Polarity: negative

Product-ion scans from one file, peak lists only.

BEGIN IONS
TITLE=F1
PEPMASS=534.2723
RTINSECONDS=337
534.2723 999
END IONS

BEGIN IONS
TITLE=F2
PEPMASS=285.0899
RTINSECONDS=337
285.0899 999
END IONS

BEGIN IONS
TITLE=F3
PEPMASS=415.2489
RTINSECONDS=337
415.2489 999
END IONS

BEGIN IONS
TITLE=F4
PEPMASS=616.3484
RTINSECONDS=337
327.2032 139
580.3708 988
616.3475 999
END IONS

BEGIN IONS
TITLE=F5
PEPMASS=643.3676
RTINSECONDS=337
202.0788 146
203.0815 18
324.2275 7
327.2039 16
455.3236 11
580.2555 9
580.3714 161
643.3671 999
END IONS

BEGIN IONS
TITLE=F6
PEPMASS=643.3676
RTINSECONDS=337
202.0788 99
580.3716 167
643.3676 999
END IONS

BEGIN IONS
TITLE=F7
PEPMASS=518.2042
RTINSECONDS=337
61.9884 999
449.1381 140
END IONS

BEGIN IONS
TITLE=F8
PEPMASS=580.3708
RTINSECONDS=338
580.3708 999
END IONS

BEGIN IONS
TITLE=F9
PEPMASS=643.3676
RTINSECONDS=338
202.0552 8
202.0788 138
203.0819 17
327.2045 16
580.2557 8
580.3723 151
643.3673 999
END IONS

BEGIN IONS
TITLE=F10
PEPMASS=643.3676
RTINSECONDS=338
103.0765 228
202.0788 70
580.3720 149
643.3671 999
END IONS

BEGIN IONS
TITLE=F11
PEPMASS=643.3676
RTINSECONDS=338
616.3485 538
617.3517 178
618.3459 172
619.3487 56
626.3774 358
627.3805 111
628.3834 26
643.3676 999
END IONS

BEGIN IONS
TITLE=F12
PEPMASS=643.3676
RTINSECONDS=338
88.0406 120
115.0883 45
202.0788 784
203.0823 144
210.1611 56
228.1712 64
327.2041 77
455.3254 84
580.3719 999
643.3669 151
END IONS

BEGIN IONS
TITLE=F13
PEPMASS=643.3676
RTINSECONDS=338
202.0788 946
580.3710 999
END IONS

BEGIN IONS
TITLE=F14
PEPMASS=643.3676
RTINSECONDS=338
202.0788 999
580.3709 649
END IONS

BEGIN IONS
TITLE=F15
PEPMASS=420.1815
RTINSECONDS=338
420.1815 999
END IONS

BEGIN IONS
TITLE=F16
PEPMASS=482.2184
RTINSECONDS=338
478.2249 181
482.2186 999
END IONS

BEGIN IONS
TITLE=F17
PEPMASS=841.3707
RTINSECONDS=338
841.3706 999
END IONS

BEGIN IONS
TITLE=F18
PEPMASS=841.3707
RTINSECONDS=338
176.0356 596
351.1114 706
420.1821 999
END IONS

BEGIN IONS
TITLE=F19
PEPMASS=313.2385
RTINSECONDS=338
202.0788 56
313.2384 999
END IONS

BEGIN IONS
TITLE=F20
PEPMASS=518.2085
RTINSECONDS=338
518.2086 999
END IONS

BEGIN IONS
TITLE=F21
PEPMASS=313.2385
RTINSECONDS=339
313.2385 999
END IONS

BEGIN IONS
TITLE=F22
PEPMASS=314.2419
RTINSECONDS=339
314.2421 999
END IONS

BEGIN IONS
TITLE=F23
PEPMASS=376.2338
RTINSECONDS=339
376.2339 999
END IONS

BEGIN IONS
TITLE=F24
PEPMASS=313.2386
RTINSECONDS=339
202.0788 140
313.2386 999
END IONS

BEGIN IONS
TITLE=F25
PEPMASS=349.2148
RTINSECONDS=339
349.2148 999
END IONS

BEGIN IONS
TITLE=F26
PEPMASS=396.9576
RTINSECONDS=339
396.9576 999
END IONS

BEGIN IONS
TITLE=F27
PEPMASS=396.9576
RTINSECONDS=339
126.9050 80
202.0788 104
241.0506 50
269.0456 280
396.9573 999
END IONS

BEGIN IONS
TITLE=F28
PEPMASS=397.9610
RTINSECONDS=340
61.9884 157
126.9052 82
202.0788 86
270.0489 284
397.9609 999
END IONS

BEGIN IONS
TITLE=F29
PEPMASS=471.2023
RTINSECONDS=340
471.2057 999
END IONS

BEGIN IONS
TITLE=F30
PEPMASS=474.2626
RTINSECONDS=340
474.2625 999
END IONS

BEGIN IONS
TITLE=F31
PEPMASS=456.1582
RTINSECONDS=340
456.1583 999
END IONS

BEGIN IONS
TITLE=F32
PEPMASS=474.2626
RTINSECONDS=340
277.2174 999
474.2627 715
END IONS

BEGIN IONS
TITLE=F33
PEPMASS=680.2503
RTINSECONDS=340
680.2502 999
END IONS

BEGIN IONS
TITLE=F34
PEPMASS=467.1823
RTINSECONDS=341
467.1823 999
END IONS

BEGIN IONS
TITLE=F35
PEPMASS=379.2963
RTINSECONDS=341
379.2964 999
END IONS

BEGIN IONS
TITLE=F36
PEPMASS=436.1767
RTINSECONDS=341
436.1763 999
END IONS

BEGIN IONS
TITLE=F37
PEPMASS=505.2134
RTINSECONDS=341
505.2134 999
END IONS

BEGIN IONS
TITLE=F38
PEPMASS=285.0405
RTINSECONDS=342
285.0405 999
END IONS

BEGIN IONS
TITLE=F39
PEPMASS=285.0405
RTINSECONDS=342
285.0401 999
END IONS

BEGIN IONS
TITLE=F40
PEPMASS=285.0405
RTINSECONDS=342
285.0407 999
285.2072 18
END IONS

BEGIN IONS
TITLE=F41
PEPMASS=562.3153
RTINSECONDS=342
562.3153 999
END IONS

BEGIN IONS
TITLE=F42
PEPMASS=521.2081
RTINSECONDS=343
521.2083 999
END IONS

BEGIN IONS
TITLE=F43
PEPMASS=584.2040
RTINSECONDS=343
584.2041 999
END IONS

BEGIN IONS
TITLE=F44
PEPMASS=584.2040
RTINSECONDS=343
61.9884 135
250.0873 107
449.2236 999
521.2082 571
END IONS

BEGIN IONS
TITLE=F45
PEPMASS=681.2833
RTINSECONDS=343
681.2833 999
END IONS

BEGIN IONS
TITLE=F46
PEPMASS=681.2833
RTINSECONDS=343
147.0329 74
175.0278 999
176.0343 189
177.0924 92
202.0788 104
244.0619 128
284.0573 56
297.1135 103
298.1169 75
312.0984 41
435.1449 84
436.1503 140
488.1324 44
489.1524 61
543.1412 253
557.2062 51
558.2097 161
612.2015 295
END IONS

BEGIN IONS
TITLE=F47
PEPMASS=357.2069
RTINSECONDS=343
202.0788 120
357.2082 999
END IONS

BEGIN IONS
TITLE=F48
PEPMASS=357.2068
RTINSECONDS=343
357.2069 999
END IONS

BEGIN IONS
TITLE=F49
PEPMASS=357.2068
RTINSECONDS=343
202.0788 140
357.2078 999
END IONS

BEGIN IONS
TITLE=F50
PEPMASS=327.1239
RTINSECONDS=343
327.1239 999
END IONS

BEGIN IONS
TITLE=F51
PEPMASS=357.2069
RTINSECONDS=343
202.0788 999
357.2075 764
END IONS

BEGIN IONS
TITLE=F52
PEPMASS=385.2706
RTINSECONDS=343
385.2706 999
END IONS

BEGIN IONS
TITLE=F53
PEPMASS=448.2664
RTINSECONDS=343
448.2664 999
END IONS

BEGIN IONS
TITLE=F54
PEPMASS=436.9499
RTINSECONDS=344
96.9601 127
177.0917 60
190.0509 341
202.0788 234
327.0229 66
362.9994 84
364.9973 115
367.1423 329
368.1453 120
398.9755 78
400.9731 329
436.9498 999
END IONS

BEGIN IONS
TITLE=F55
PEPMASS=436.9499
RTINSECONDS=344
96.9601 146
400.9734 303
436.9496 999
END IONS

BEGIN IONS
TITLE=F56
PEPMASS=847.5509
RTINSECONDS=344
847.5514 999
END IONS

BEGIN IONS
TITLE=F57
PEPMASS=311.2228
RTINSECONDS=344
311.2229 999
END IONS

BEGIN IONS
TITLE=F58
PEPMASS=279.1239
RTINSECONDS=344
279.1238 999
END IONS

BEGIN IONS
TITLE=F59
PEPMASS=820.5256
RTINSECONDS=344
394.2820 84
412.2923 325
710.5184 124
713.4999 168
740.5288 714
741.5318 67
757.5269 76
784.5546 208
820.5297 999
END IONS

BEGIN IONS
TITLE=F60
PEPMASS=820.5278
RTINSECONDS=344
202.0788 72
394.2823 90
412.2930 346
710.5182 130
713.5013 202
740.5294 756
741.5328 72
757.5278 90
784.5554 227
820.5298 999
END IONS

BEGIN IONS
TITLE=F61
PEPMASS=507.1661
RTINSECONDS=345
507.1661 999
END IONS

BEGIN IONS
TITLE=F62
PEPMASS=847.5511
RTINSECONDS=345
394.2818 50
412.2925 181
442.3037 38
710.5179 104
740.5291 603
741.5323 73
784.5551 265
847.5508 999
END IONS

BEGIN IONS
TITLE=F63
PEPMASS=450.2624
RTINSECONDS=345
448.2664 330
450.2622 999
END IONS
